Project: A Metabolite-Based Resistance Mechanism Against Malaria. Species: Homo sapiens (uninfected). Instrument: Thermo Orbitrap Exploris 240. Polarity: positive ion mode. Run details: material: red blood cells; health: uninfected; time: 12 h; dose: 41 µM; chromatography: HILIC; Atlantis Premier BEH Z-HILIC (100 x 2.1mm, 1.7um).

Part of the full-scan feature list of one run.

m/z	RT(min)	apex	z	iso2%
194.117	0.15	2.0e5	-	-
393.338	0.18	1.1e5	1	-
259.123	0.24	6.8e4	1	-
287.154	0.66	8.5e4	-	-
663.452	0.72	4.0e5	1	-
554.175	0.72	2.9e5	1	-
628.193	0.72	2.5e5	1	30
707.490	0.72	2.0e5	1	-
721.505	0.72	1.5e5	1	-
702.212	0.72	1.3e5	1	40
371.101	0.72	8.7e4	-	-
441.188	0.73	5.1e5	1	-
659.480	0.73	3.9e5	2	-
593.441	0.73	3.5e5	2	-
703.506	0.73	3.2e5	2	-
725.520	0.73	2.6e5	2	-
406.279	0.73	2.5e5	-	-
527.402	0.73	1.7e5	-	-
750.406	0.73	1.6e5	1	39
563.068	0.73	1.1e5	3	-
756.031	0.73	8.9e4	-	-
463.130	0.73	7.7e4	-	-
424.363	0.75	5.8e5	1	-
637.467	0.75	4.4e5	2	-
615.454	0.75	4.0e5	2	-
681.494	0.75	3.6e5	2	-
378.357	0.75	3.3e5	-	-
571.428	0.75	3.1e5	2	-
601.439	0.75	2.6e5	2	-
549.415	0.75	2.6e5	2	-
644.493	0.75	2.5e5	1	-
579.425	0.75	2.4e5	2	-
408.368	0.75	2.4e5	1	-
623.451	0.75	2.3e5	2	-
667.478	0.75	2.3e5	2	-
557.412	0.75	2.2e5	2	-
364.342	0.75	2.2e5	-	-
452.394	0.75	2.2e5	1	-
689.490	0.75	2.1e5	2	-
645.464	0.75	1.9e5	2	-
540.446	0.75	1.8e5	-	-
361.222	0.75	1.7e5	-	-
267.172	0.75	1.6e5	-	-
769.546	0.75	1.6e5	2	-
513.386	0.75	1.5e5	2	-
329.159	0.75	1.5e5	-	-
688.519	0.75	1.3e5	-	-
584.472	0.75	1.3e5	-	-
733.517	0.75	1.3e5	2	-
628.498	0.75	1.3e5	-	-
491.373	0.75	1.2e5	-	-
711.503	0.75	1.1e5	2	-
672.524	0.75	9.8e4	-	-
378.248	0.75	9.8e4	-	-
614.483	0.75	9.5e4	-	-
791.558	0.75	9.2e4	2	-
377.325	0.75	8.5e4	-	-
507.368	0.75	7.8e4	-	-
716.550	0.75	7.3e4	-	-
532.384	0.75	6.7e4	-	-
420.331	0.75	6.6e4	-	-
394.352	0.77	6.0e5	1	-
336.310	0.77	5.5e5	1	-
468.388	0.77	5.5e5	1	-
333.299	0.77	4.6e5	1	-
512.415	0.77	4.6e5	1	-
556.441	0.77	4.5e5	1	-
438.378	0.77	3.1e5	1	-
600.467	0.77	3.0e5	1	-
308.279	0.77	2.5e5	-	-
485.244	0.77	2.5e5	-	-
747.533	0.77	2.1e5	2	-
319.284	0.77	1.8e5	-	-
496.420	0.77	1.7e5	1	-
535.399	0.77	1.7e5	2	-
291.253	0.77	1.6e5	-	-
301.154	0.77	1.4e5	-	-
363.310	0.77	1.2e5	-	-
544.362	0.77	1.2e5	-	-
505.389	0.77	1.1e5	-	-
352.305	0.77	1.0e5	-	-
366.321	0.77	9.2e4	-	-
732.545	0.77	9.0e4	-	-
298.274	0.77	8.1e4	-	-
498.265	0.77	7.2e4	-	-
470.350	0.77	7.2e4	-	-
658.509	0.77	7.1e4	-	-
463.189	0.77	6.8e4	-	-
343.165	0.77	6.3e4	-	-
277.200	0.78	5.8e5	-	-
846.441	0.78	5.3e5	1	-
457.237	0.78	4.6e5	-	-
119.083	0.78	4.6e5	1	-
441.207	0.78	4.4e5	1	-
119.085	0.78	3.4e5	1	-
479.163	0.78	3.1e5	1	-
322.258	0.78	3.0e5	-	-
338.253	0.78	2.3e5	-	-
295.117	0.78	2.3e5	-	-
514.315	0.78	2.2e5	1	-
135.078	0.78	2.1e5	-	-
397.200	0.78	2.1e5	1	-
135.080	0.78	2.0e5	-	-
502.279	0.78	2.0e5	-	-
500.379	0.78	1.8e5	1	-
368.264	0.78	1.2e5	-	-
476.244	0.78	1.1e5	-	-
503.281	0.78	1.1e5	-	-
426.305	0.78	1.1e5	-	-
389.170	0.78	1.0e5	-	-
108.060	0.78	1.0e5	-	-
435.212	0.78	1.0e5	-	-
440.211	0.78	9.6e4	-	-
452.321	0.78	7.8e4	-	-
514.296	0.78	7.7e4	-	-
280.263	0.78	7.2e4	-	-
450.202	0.78	6.9e4	-	-
478.167	0.78	6.7e4	-	-
222.149	0.78	6.4e4	-	-
103.803	0.78	6.3e4	-	-
404.206	0.80	6.1e5	1	-
254.102	0.80	4.7e5	-	-
171.138	0.80	3.8e5	-	-
387.180	0.80	3.7e5	1	-
446.253	0.80	3.7e5	1	-
178.086	0.80	2.9e5	-	-
504.275	0.80	2.8e5	1	-
208.096	0.80	2.5e5	-	-
499.260	0.80	2.3e5	-	-
359.159	0.80	2.1e5	-	-
158.154	0.80	1.0e5	-	-
382.279	0.80	9.9e4	-	-
474.284	0.80	9.6e4	-	-
547.218	0.80	7.5e4	-	-
322.294	0.80	6.6e4	-	-
366.284	0.80	6.5e4	-	-
442.337	0.81	4.8e5	1	-
625.177	0.81	3.9e5	1	59
255.112	0.81	3.0e5	-	-
324.238	0.81	2.8e5	-	-
367.268	0.81	2.2e5	-	-
271.107	0.81	1.9e5	-	-
629.173	0.81	1.7e5	1	-
293.195	0.81	1.1e5	-	-
657.254	0.81	1.1e5	-	-
310.222	0.81	9.2e4	-	-
274.146	0.81	8.5e4	-	-
421.196	0.81	6.9e4	-	-
228.195	0.83	5.2e5	1	-
392.217	0.83	3.4e5	-	-
214.180	0.83	3.3e5	-	-
665.244	0.83	2.5e5	-	-
369.141	0.83	1.7e5	-	-
480.212	0.83	1.6e5	-	-
198.112	0.83	1.3e5	-	-
405.165	0.83	1.2e5	-	-
481.217	0.83	1.1e5	-	-
391.186	0.83	8.1e4	-	-
542.249	0.83	8.0e4	-	-
227.127	0.83	7.6e4	-	-
352.233	0.83	6.7e4	-	-
316.211	0.83	6.5e4	-	-
244.190	0.84	5.6e5	-	-
375.154	0.84	5.5e5	1	-
80.049	0.84	5.0e5	-	-
184.096	0.84	4.8e5	-	-
272.113	0.84	4.1e5	-	-
194.081	0.84	4.0e5	-	-
152.070	0.84	3.6e5	-	-
226.180	0.84	3.4e5	-	-
182.154	0.84	2.6e5	-	-
354.284	0.84	2.2e5	-	-
200.164	0.84	1.6e5	-	-
407.180	0.84	1.2e5	-	-
268.211	0.84	1.1e5	-	-
479.204	0.84	1.1e5	-	-
624.170	0.84	1.0e5	-	-
478.196	0.84	9.3e4	-	-
287.139	0.84	9.3e4	-	-
231.159	0.84	6.9e4	-	-
279.093	0.84	6.7e4	-	-
377.170	0.86	4.9e5	1	-
82.065	0.86	2.1e5	-	-
540.233	0.86	1.6e5	-	-
296.243	0.86	1.6e5	-	-
471.175	0.86	1.3e5	-	-
599.249	0.86	1.1e5	1	-
186.148	0.86	1.1e5	-	-
508.207	0.86	1.0e5	-	-
331.165	0.87	4.4e5	-	-
172.133	0.87	4.3e5	-	-
242.102	0.87	3.8e5	-	-
295.211	0.87	3.1e5	-	-
316.117	0.87	2.8e5	-	-
230.175	0.87	1.9e5	-	-
299.138	0.87	1.9e5	-	-
524.202	0.87	1.8e5	-	-
312.238	0.87	1.7e5	-	-
496.207	0.87	1.3e5	-	-
454.388	0.87	1.3e5	-	-
395.181	0.87	1.3e5	-	-
212.164	0.87	1.3e5	-	-
180.065	0.87	1.0e5	-	-
325.248	0.87	8.0e4	-	-
526.217	0.87	7.6e4	-	-
538.218	0.87	6.6e4	-	-
626.166	0.87	6.5e4	-	-
450.357	0.89	6.3e5	-	-
448.341	0.89	4.4e5	-	-
214.253	0.89	4.1e5	-	-
198.148	0.89	3.6e5	-	-
355.126	0.89	3.0e5	-	-
216.159	0.89	3.0e5	-	-
210.112	0.89	2.7e5	-	-
494.191	0.89	2.2e5	-	-
452.372	0.89	1.8e5	-	-
228.159	0.89	1.5e5	-	-
285.123	0.89	1.3e5	-	-
296.206	0.89	1.2e5	-	-
258.279	0.89	9.1e4	-	-
370.294	0.90	5.2e5	-	-
370.243	0.90	4.8e5	-	-
268.175	0.90	4.8e5	-	-
312.201	0.90	4.6e5	-	-
237.169	0.90	4.3e5	-	-
633.254	0.90	3.8e5	1	-
342.212	0.90	3.2e5	-	-
438.321	0.90	3.0e5	-	-
326.217	0.90	2.9e5	-	-
346.331	0.90	2.7e5	-	-
650.438	0.90	2.7e5	-	-
442.352	0.90	2.4e5	-	-
512.202	0.90	2.2e5	-	-
331.128	0.90	2.2e5	-	-
494.404	0.90	1.9e5	-	-
154.086	0.90	1.7e5	-	-
183.149	0.90	1.5e5	-	-
480.176	0.90	9.1e4	-	-
440.336	0.92	6.2e5	-	-
363.154	0.92	5.9e5	-	-
170.117	0.92	5.5e5	-	-
288.289	0.92	5.5e5	-	-
214.107	0.92	5.4e5	-	-
186.221	0.92	5.1e5	-	-
347.123	0.92	4.9e5	-	-
223.154	0.92	4.4e5	-	-
188.128	0.92	4.2e5	-	-
243.206	0.92	4.1e5	-	-
228.232	0.92	4.1e5	-	-
287.080	0.92	3.9e5	-	-
182.985	0.92	3.8e5	-	-
267.180	0.92	3.7e5	-	-
464.336	0.92	3.6e5	-	-
139.123	0.92	3.6e5	-	-
260.113	0.92	3.5e5	-	-
244.118	0.92	3.4e5	-	-
379.149	0.92	3.4e5	-	-
349.139	0.92	2.6e5	-	-
409.160	0.92	2.5e5	-	-
317.149	0.92	2.4e5	-	-
200.091	0.92	2.4e5	-	-
254.159	0.92	2.4e5	-	-
232.118	0.92	2.2e5	-	-
216.195	0.92	2.2e5	-	-
238.165	0.92	2.1e5	-	-
594.375	0.92	2.0e5	-	-
272.185	0.92	1.9e5	-	-
258.170	0.92	1.9e5	-	-
377.134	0.92	1.7e5	-	-
246.097	0.92	1.6e5	-	-
381.165	0.92	1.6e5	-	-
188.164	0.92	1.6e5	-	-
210.076	0.92	1.4e5	-	-
703.574	0.92	1.4e5	1	-
346.222	0.92	9.2e4	-	-
560.220	0.92	8.7e4	-	-
215.125	0.92	8.7e4	-	-
356.227	0.92	8.2e4	-	-
175.096	0.92	8.1e4	-	-
184.133	0.92	7.4e4	-	-
190.979	0.94	6.3e5	-	-
184.144	0.94	3.3e5	-	-
192.976	0.94	3.0e5	-	-
202.180	0.94	2.4e5	-	-
302.196	0.94	2.3e5	-	-
202.142	0.94	2.1e5	-	-
122.096	0.94	2.0e5	-	-
261.111	0.94	1.9e5	-	-
181.988	0.94	1.6e5	-	-
185.983	0.95	5.4e5	-	-
76.039	0.95	4.6e5	-	-
186.981	0.95	2.6e5	-	-
128.070	0.95	6.8e4	-	-
97.076	0.97	2.8e5	-	-
100.112	0.97	2.5e5	-	-
293.149	0.97	1.8e5	-	-
90.091	0.97	1.3e5	-	-
189.052	0.97	1.2e5	-	-
86.096	0.97	9.3e4	-	-
74.060	0.97	8.5e4	-	-
98.071	0.97	8.2e4	-	-
168.123	1.00	1.8e5	-	-
388.316	1.00	6.7e4	-	-
69.045	1.00	6.2e4	-	-
151.096	1.01	5.5e5	-	-
173.078	1.01	4.2e5	1	-
118.086	1.01	3.0e5	-	-
268.104	1.01	6.6e4	-	-
284.187	1.03	1.6e5	1	-
243.182	1.03	9.0e4	2	-
114.066	1.04	2.4e5	-	-
196.154	1.09	1.9e5	-	-
240.161	1.09	1.0e5	-	-
80.049	1.11	2.8e5	-	-
146.060	1.12	7.3e4	-	-
128.143	1.12	6.5e4	-	-
232.154	1.14	3.4e5	1	-
114.066	1.14	2.7e5	-	-
157.035	1.14	8.6e4	-	-
83.060	1.15	2.1e5	-	-
139.123	1.21	1.3e5	-	-
113.107	1.23	2.4e5	1	-
375.321	1.24	2.7e5	1	-
115.123	1.26	1.6e5	-	-
460.268	1.29	1.3e5	1	-
625.177	1.32	7.2e4	1	52
74.097	1.34	1.2e5	-	-
343.331	1.34	8.1e4	-	-
228.268	1.37	1.1e5	-	-
708.510	1.38	4.2e5	1	-
144.982	1.38	2.2e5	-	-
310.222	1.38	1.1e5	-	-
322.258	1.38	6.8e4	-	-
253.263	1.40	1.5e5	1	-
476.306	1.40	1.1e5	1	-
496.420	1.40	9.2e4	-	-
520.332	1.40	8.3e4	-	-
352.232	1.40	8.1e4	-	-
328.232	1.41	5.5e5	1	-
344.227	1.41	4.7e5	1	9
393.165	1.41	3.8e5	1	-
388.254	1.41	2.5e5	1	13
287.080	1.41	2.3e5	-	-
198.076	1.41	2.2e5	-	-
432.280	1.41	1.9e5	1	-
360.362	1.41	1.0e5	-	-
146.980	1.41	1.0e5	-	-
321.130	1.41	8.9e4	-	-
384.295	1.41	8.3e4	-	-
564.358	1.41	6.9e4	-	-
421.160	1.41	6.9e4	-	-
256.300	1.41	6.3e4	-	-
318.300	1.43	5.9e5	1	-
170.117	1.43	5.8e5	-	-
654.131	1.43	4.6e5	1	28
167.154	1.43	3.2e5	-	-
188.128	1.43	3.2e5	-	-
370.295	1.43	1.6e5	-	-
344.279	1.43	1.4e5	-	-
333.144	1.43	1.4e5	-	-
242.102	1.43	1.2e5	-	-
328.213	1.43	1.1e5	-	-
528.233	1.43	1.0e5	-	-
305.157	1.43	8.7e4	-	-
214.253	1.43	7.6e4	-	-
277.104	1.44	3.7e5	-	-
261.130	1.44	3.2e5	-	-
619.163	1.44	2.7e5	1	-
315.133	1.44	2.3e5	1	-
456.331	1.44	8.4e4	-	-
300.182	1.44	7.7e4	-	-
316.248	1.44	6.9e4	-	-
182.190	1.46	1.2e5	-	-
133.086	1.46	1.1e5	-	-
230.248	1.46	7.3e4	-	-
261.111	1.46	6.8e4	-	-
212.149	1.48	5.1e5	-	-
284.187	1.48	4.8e5	-	-
217.104	1.48	4.5e5	1	-
233.078	1.48	4.1e5	-	-
177.112	1.48	1.4e5	-	-
89.060	1.48	1.3e5	-	-
283.191	1.48	1.2e5	-	-
197.127	1.48	7.8e4	-	-
194.081	1.48	6.4e4	-	-
68.464	1.49	5.4e5	-	-
364.342	1.49	1.1e5	1	-
223.943	1.49	6.2e4	-	-
697.211	1.51	1.9e5	1	34
438.378	1.51	1.6e5	-	-
468.389	1.51	1.4e5	-	-
76.039	1.52	4.7e5	-	-
391.149	1.52	3.1e5	-	-
114.066	1.52	2.8e5	-	-
77.132	1.52	1.6e5	-	-
288.216	1.52	1.6e5	-	-
512.415	1.52	9.2e4	-	-
570.456	1.52	9.2e4	-	-
186.221	1.54	6.0e5	1	-
661.233	1.54	2.9e5	-	-
